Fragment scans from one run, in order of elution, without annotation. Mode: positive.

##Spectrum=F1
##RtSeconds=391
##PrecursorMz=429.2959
"m/z (Th)","RelativeIntensity"
"124.998","13"
"135.105","13"
"145.110","16"
"147.114","14"
"175.134","14"
"184.073","132"
"185.078","13"
"247.083","18"
"353.198","19"
"429.294","1000"

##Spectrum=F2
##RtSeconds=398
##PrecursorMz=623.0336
"m/z (Th)","RelativeIntensity"
"393.976","253"
"413.973","165"
"415.973","175"
"455.984","187"
"475.999","255"
"477.991","387"
"540.006","1000"
"541.006","176"
"558.016","351"
"623.034","973"

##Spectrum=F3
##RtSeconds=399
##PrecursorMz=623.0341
"m/z (Th)","RelativeIntensity"
"351.959","122"
"393.969","233"
"415.973","167"
"455.988","198"
"475.993","161"
"477.991","439"
"540.007","919"
"541.005","134"
"558.021","351"
"623.035","1000"

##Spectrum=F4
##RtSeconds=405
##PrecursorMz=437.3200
"m/z (Th)","RelativeIntensity"
"104.108","64"
"140.067","59"
"149.029","81"
"184.070","637"
"185.076","88"
"239.151","60"
"276.226","60"
"395.278","159"
"435.341","87"
"437.324","1000"

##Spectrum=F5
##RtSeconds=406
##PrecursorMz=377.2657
"m/z (Th)","RelativeIntensity"
"109.103","32"
"150.122","26"
"184.073","43"
"237.145","105"
"335.218","157"
"336.209","46"
"337.241","32"
"375.229","38"
"375.253","41"
"377.261","1000"

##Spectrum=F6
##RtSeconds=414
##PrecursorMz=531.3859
"m/z (Th)","RelativeIntensity"
"146.973","21"
"184.074","103"
"336.306","28"
"369.335","50"
"459.247","26"
"471.287","30"
"473.281","29"
"489.283","94"
"490.297","25"
"531.384","1000"

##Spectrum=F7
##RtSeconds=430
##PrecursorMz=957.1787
"m/z (Th)","RelativeIntensity"
"184.071","24"
"245.010","55"
"245.079","35"
"247.011","58"
"299.125","167"
"489.082","1000"
"490.084","260"
"491.080","590"
"492.082","149"
"493.076","85"

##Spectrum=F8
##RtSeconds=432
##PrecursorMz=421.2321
"m/z (Th)","RelativeIntensity"
"146.982","524"
"164.993","51"
"184.074","241"
"203.048","210"
"221.052","511"
"321.143","758"
"322.149","117"
"361.285","60"
"419.449","56"
"421.230","1000"

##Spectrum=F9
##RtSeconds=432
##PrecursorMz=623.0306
"m/z (Th)","RelativeIntensity"
"351.959","145"
"393.968","254"
"415.976","155"
"455.983","196"
"475.994","287"
"477.990","439"
"540.007","948"
"541.003","147"
"558.017","392"
"623.033","1000"

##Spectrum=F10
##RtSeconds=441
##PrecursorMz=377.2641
"m/z (Th)","RelativeIntensity"
"95.084","62"
"237.126","61"
"289.176","1000"
"290.180","162"
"335.168","89"
"336.291","80"
"358.346","83"
"375.230","97"
"375.377","99"
"377.267","102"

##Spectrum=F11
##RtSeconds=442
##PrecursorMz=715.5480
"m/z (Th)","RelativeIntensity"
"237.144","89"
"289.177","833"
"290.179","161"
"359.255","193"
"361.270","1000"
"362.268","197"
"375.227","424"
"377.266","375"
"385.184","180"
"385.269","102"

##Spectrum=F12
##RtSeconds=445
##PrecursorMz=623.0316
"m/z (Th)","RelativeIntensity"
"331.951","125"
"393.966","268"
"413.978","131"
"415.971","140"
"455.989","180"
"475.990","230"
"477.989","392"
"540.006","1000"
"558.013","337"
"623.032","817"

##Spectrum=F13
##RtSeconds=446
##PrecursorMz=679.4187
"m/z (Th)","RelativeIntensity"
"184.074","69"
"219.174","31"
"281.126","19"
"301.135","40"
"301.184","21"
"325.208","20"
"335.224","24"
"375.227","32"
"401.238","20"
"679.417","1000"

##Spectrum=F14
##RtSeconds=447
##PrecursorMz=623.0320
"m/z (Th)","RelativeIntensity"
"331.953","129"
"393.972","200"
"413.971","134"
"415.969","132"
"455.987","153"
"475.992","200"
"477.993","304"
"540.007","1000"
"558.024","285"
"623.031","877"

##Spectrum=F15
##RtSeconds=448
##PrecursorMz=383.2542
"m/z (Th)","RelativeIntensity"
"147.121","111"
"157.101","57"
"171.073","57"
"199.151","75"
"201.166","62"
"241.198","70"
"341.209","258"
"342.212","86"
"381.232","77"
"383.250","1000"

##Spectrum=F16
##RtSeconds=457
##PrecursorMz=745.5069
"m/z (Th)","RelativeIntensity"
"149.023","80"
"184.074","116"
"327.196","72"
"327.228","306"
"328.230","63"
"359.255","95"
"383.256","177"
"409.274","167"
"472.302","60"
"745.504","1000"

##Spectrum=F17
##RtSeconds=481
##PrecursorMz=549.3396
"m/z (Th)","RelativeIntensity"
"139.074","152"
"161.059","161"
"179.070","269"
"185.082","423"
"207.066","394"
"225.076","1000"
"377.189","209"
"437.217","152"
"489.319","454"
"549.339","860"

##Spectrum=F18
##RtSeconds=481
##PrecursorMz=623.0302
"m/z (Th)","RelativeIntensity"
"331.953","168"
"393.965","216"
"413.977","197"
"415.967","164"
"455.982","207"
"475.997","305"
"477.989","438"
"540.008","1000"
"558.015","378"
"623.030","897"

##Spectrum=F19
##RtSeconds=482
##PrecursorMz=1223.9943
"m/z (Th)","RelativeIntensity"
"423.321","1000"
"424.325","284"
"425.328","39"
"441.331","289"
"442.336","86"
"464.348","27"
"823.656","56"
"824.660","36"

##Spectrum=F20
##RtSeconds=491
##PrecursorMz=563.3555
"m/z (Th)","RelativeIntensity"
"179.069","437"
"197.081","1000"
"448.266","305"
"449.269","218"
"451.223","337"
"503.324","355"
"560.349","239"
"560.390","601"
"561.395","526"
"563.358","727"

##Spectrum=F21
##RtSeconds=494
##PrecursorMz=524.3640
"m/z (Th)","RelativeIntensity"
"104.108","201"
"148.002","30"
"184.072","1000"
"185.073","69"
"258.112","42"
"341.299","68"
"506.362","28"
"522.340","59"
"522.507","32"
"524.368","128"

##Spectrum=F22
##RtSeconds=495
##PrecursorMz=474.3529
"m/z (Th)","RelativeIntensity"
"125.060","44"
"153.056","74"
"171.066","183"
"200.951","41"
"250.109","42"
"362.227","360"
"363.228","84"
"365.187","139"
"472.298","65"
"474.354","1000"

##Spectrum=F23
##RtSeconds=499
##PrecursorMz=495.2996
"m/z (Th)","RelativeIntensity"
"104.106","58"
"124.998","41"
"184.073","628"
"184.894","31"
"185.087","31"
"186.081","20"
"313.269","41"
"492.351","29"
"493.364","30"
"495.298","1000"

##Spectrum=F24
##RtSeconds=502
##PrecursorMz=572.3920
"m/z (Th)","RelativeIntensity"
"202.123","208"
"220.133","89"
"248.129","265"
"266.139","398"
"288.122","81"
"400.244","256"
"460.264","270"
"461.266","85"
"512.370","184"
"572.390","1000"

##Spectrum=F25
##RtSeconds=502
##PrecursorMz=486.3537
"m/z (Th)","RelativeIntensity"
"244.094","11"
"262.105","124"
"263.107","20"
"374.228","529"
"375.172","13"
"375.235","124"
"376.230","17"
"484.485","24"
"486.354","1000"

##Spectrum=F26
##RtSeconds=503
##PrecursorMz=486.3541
"m/z (Th)","RelativeIntensity"
"244.090","19"
"262.052","22"
"262.106","157"
"263.109","49"
"374.137","21"
"374.229","563"
"375.232","144"
"376.236","32"
"484.487","24"
"486.354","1000"

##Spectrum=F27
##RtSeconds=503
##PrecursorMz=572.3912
"m/z (Th)","RelativeIntensity"
"202.123","199"
"220.133","139"
"248.126","266"
"266.138","439"
"288.120","94"
"400.243","258"
"460.264","284"
"461.276","131"
"512.369","222"
"572.389","1000"

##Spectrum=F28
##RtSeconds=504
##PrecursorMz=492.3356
"m/z (Th)","RelativeIntensity"
"184.073","158"
"184.887","33"
"216.905","29"
"250.244","31"
"267.088","130"
"379.097","33"
"379.207","1000"
"380.209","230"
"381.219","52"
"492.332","797"

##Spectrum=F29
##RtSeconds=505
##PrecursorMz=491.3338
"m/z (Th)","RelativeIntensity"
"184.068","36"
"226.949","42"
"242.850","39"
"250.262","37"
"267.087","49"
"379.144","37"
"379.209","426"
"380.208","123"
"381.217","50"
"491.334","1000"

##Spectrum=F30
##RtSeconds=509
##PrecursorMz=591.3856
"m/z (Th)","RelativeIntensity"
"193.051","40"
"211.060","71"
"213.074","118"
"229.074","44"
"367.137","58"
"479.262","323"
"480.270","92"
"481.273","58"
"589.437","43"
"591.382","1000"

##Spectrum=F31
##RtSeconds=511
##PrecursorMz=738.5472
"m/z (Th)","RelativeIntensity"
"134.999","11"
"184.075","9"
"465.238","8"
"484.322","15"
"558.477","10"
"559.481","8"
"576.506","15"
"735.542","8"
"736.503","8"
"738.550","1000"

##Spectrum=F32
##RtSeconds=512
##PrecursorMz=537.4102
"m/z (Th)","RelativeIntensity"
"197.105","14"
"200.956","26"
"255.108","18"
"255.156","156"
"256.158","23"
"256.249","13"
"264.265","108"
"282.284","33"
"284.294","16"
"537.411","1000"

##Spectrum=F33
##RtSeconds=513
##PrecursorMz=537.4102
"m/z (Th)","RelativeIntensity"
"97.101","12"
"121.065","14"
"197.117","22"
"200.946","19"
"255.157","128"
"256.153","12"
"264.269","115"
"265.269","44"
"282.272","23"
"537.412","1000"

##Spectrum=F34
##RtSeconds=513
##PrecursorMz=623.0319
"m/z (Th)","RelativeIntensity"
"393.973","179"
"413.977","141"
"415.969","129"
"455.989","196"
"457.982","124"
"475.991","264"
"477.992","389"
"540.006","1000"
"558.016","342"
"623.034","864"

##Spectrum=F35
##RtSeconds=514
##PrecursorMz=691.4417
"m/z (Th)","RelativeIntensity"
"184.073","1000"
"205.086","96"
"223.096","70"
"233.083","76"
"251.090","453"
"269.101","185"
"519.292","83"
"579.316","66"
"631.418","124"
"691.438","531"

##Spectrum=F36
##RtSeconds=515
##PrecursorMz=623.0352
"m/z (Th)","RelativeIntensity"
"254.148","160"
"331.958","161"
"393.972","192"
"413.971","179"
"455.988","220"
"475.995","262"
"477.992","441"
"540.005","1000"
"558.018","412"
"623.030","983"

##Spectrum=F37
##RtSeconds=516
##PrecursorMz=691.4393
"m/z (Th)","RelativeIntensity"
"184.073","1000"
"205.084","150"
"233.083","205"
"251.092","477"
"269.102","619"
"519.290","151"
"631.412","214"
"632.423","110"
"688.467","209"
"691.437","913"

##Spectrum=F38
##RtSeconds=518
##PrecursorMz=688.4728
"m/z (Th)","RelativeIntensity"
"184.073","531"
"233.081","158"
"251.092","535"
"269.099","197"
"308.145","129"
"516.334","180"
"628.452","267"
"631.412","113"
"686.466","183"
"688.472","1000"

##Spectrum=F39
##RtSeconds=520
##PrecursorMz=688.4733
"m/z (Th)","RelativeIntensity"
"184.072","913"
"205.084","118"
"251.092","423"
"269.098","175"
"308.151","195"
"516.330","117"
"628.459","306"
"631.426","125"
"686.465","202"
"688.472","1000"

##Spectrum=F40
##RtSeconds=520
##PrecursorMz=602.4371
"m/z (Th)","RelativeIntensity"
"179.070","95"
"207.064","158"
"225.075","623"
"433.255","119"
"488.296","86"
"490.312","266"
"493.276","153"
"545.376","199"
"600.422","186"
"602.436","1000"

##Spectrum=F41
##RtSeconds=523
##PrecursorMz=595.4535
"m/z (Th)","RelativeIntensity"
"211.095","49"
"215.108","60"
"229.068","99"
"257.245","633"
"258.245","64"
"275.262","132"
"298.268","39"
"313.177","49"
"313.195","63"
"595.446","1000"

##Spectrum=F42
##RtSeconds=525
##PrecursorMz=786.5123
"m/z (Th)","RelativeIntensity"
"184.076","158"
"300.159","169"
"301.158","66"
"318.166","145"
"346.165","281"
"364.180","150"
"614.357","80"
"726.499","269"
"727.497","102"
"786.513","1000"

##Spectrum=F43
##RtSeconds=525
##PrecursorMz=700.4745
"m/z (Th)","RelativeIntensity"
"256.132","75"
"274.143","75"
"302.137","65"
"320.149","317"
"321.148","65"
"528.326","106"
"588.353","110"
"640.456","194"
"641.456","74"
"700.474","1000"

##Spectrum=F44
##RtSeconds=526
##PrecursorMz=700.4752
"m/z (Th)","RelativeIntensity"
"256.131","63"
"274.142","72"
"302.137","57"
"320.149","268"
"321.152","56"
"528.325","108"
"588.352","110"
"640.455","215"
"641.453","88"
"700.475","1000"

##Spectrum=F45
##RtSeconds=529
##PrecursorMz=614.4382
"m/z (Th)","RelativeIntensity"
"177.085","40"
"216.923","78"
"283.258","52"
"284.266","43"
"372.178","76"
"390.187","91"
"502.315","411"
"503.309","129"
"611.485","32"
"614.435","1000"

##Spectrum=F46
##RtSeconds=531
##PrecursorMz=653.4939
"m/z (Th)","RelativeIntensity"
"158.969","15"
"200.953","27"
"244.981","17"
"339.189","13"
"371.246","42"
"372.237","17"
"377.262","14"
"651.450","16"
"651.478","17"
"653.496","1000"

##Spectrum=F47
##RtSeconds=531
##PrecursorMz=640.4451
"m/z (Th)","RelativeIntensity"
"135.003","120"
"200.950","190"
"216.921","95"
"226.943","75"
"244.977","80"
"270.978","132"
"357.196","98"
"637.441","111"
"638.423","133"
"640.444","1000"

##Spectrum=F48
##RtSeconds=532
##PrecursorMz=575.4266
"m/z (Th)","RelativeIntensity"
"135.003","13"
"237.150","31"
"253.137","22"
"295.190","179"
"296.189","57"
"297.182","17"
"533.387","32"
"534.383","13"
"573.488","13"
"575.428","1000"

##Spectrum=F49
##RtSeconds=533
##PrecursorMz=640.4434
"m/z (Th)","RelativeIntensity"
"200.944","109"
"216.928","85"
"226.955","112"
"233.080","61"
"244.978","87"
"301.147","105"
"336.916","71"
"380.246","96"
"638.442","104"
"640.446","1000"

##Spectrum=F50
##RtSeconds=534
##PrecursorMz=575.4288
"m/z (Th)","RelativeIntensity"
"135.008","48"
"176.984","45"
"184.890","36"
"200.954","70"
"237.137","76"
"295.187","204"
"296.237","55"
"447.306","32"
"533.371","36"
"575.427","1000"

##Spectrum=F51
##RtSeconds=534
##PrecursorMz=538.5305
"m/z (Th)","RelativeIntensity"
"200.955","87"
"238.252","23"
"250.249","36"
"264.266","102"
"265.265","18"
"282.276","30"
"284.308","22"
"484.239","18"
"536.516","40"
"538.531","1000"

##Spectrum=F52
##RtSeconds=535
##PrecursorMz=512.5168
"m/z (Th)","RelativeIntensity"
"135.001","40"
"224.214","43"
"236.231","139"
"250.255","51"
"252.268","66"
"264.272","274"
"265.245","42"
"265.272","71"
"510.508","54"
"512.513","1000"

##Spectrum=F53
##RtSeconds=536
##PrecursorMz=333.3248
"m/z (Th)","RelativeIntensity"
"109.074","59"
"122.079","49"
"123.090","139"
"136.097","120"
"137.109","48"
"149.106","57"
"318.306","53"
"331.222","48"
"331.300","45"
"333.321","1000"

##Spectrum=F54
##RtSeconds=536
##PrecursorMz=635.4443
"m/z (Th)","RelativeIntensity"
"216.921","52"
"226.949","135"
"250.149","115"
"253.101","76"
"268.165","114"
"521.309","150"
"522.324","59"
"523.324","195"
"633.426","422"
"635.442","1000"

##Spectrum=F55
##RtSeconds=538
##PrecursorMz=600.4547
"m/z (Th)","RelativeIntensity"
"135.007","96"
"158.967","63"
"200.952","184"
"226.950","86"
"465.233","55"
"532.470","1000"
"533.386","54"
"533.475","352"
"534.454","55"
"598.426","84"

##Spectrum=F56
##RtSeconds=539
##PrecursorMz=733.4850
"m/z (Th)","RelativeIntensity"
"235.097","58"
"279.084","219"
"297.097","309"
"476.276","133"
"561.345","84"
"621.360","82"
"673.469","208"
"674.464","84"
"730.529","85"
"733.483","1000"

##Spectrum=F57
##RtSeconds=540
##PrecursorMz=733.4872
"m/z (Th)","RelativeIntensity"
"207.102","84"
"279.086","256"
"297.094","266"
"476.276","198"
"561.346","105"
"621.359","76"
"673.461","214"
"674.471","94"
"730.523","138"
"733.486","1000"

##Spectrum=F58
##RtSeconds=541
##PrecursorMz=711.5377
"m/z (Th)","RelativeIntensity"
"175.153","26"
"200.952","27"
"270.977","30"
"279.086","31"
"297.083","22"
"437.339","21"
"454.287","688"
"455.296","251"
"456.299","34"
"711.536","1000"

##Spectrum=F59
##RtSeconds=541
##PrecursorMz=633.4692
"m/z (Th)","RelativeIntensity"
"158.966","44"
"226.952","100"
"250.156","123"
"268.170","109"
"295.194","36"
"353.228","170"
"354.230","37"
"521.300","35"
"631.495","36"
"633.468","1000"

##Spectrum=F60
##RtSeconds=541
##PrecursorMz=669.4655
"m/z (Th)","RelativeIntensity"
"200.953","367"
"226.953","186"
"270.981","96"
"414.289","104"
"465.231","106"
"532.386","106"
"532.475","407"
"533.460","103"
"667.489","107"
"669.473","1000"

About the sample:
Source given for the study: animalia
Mass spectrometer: maXis
Preparation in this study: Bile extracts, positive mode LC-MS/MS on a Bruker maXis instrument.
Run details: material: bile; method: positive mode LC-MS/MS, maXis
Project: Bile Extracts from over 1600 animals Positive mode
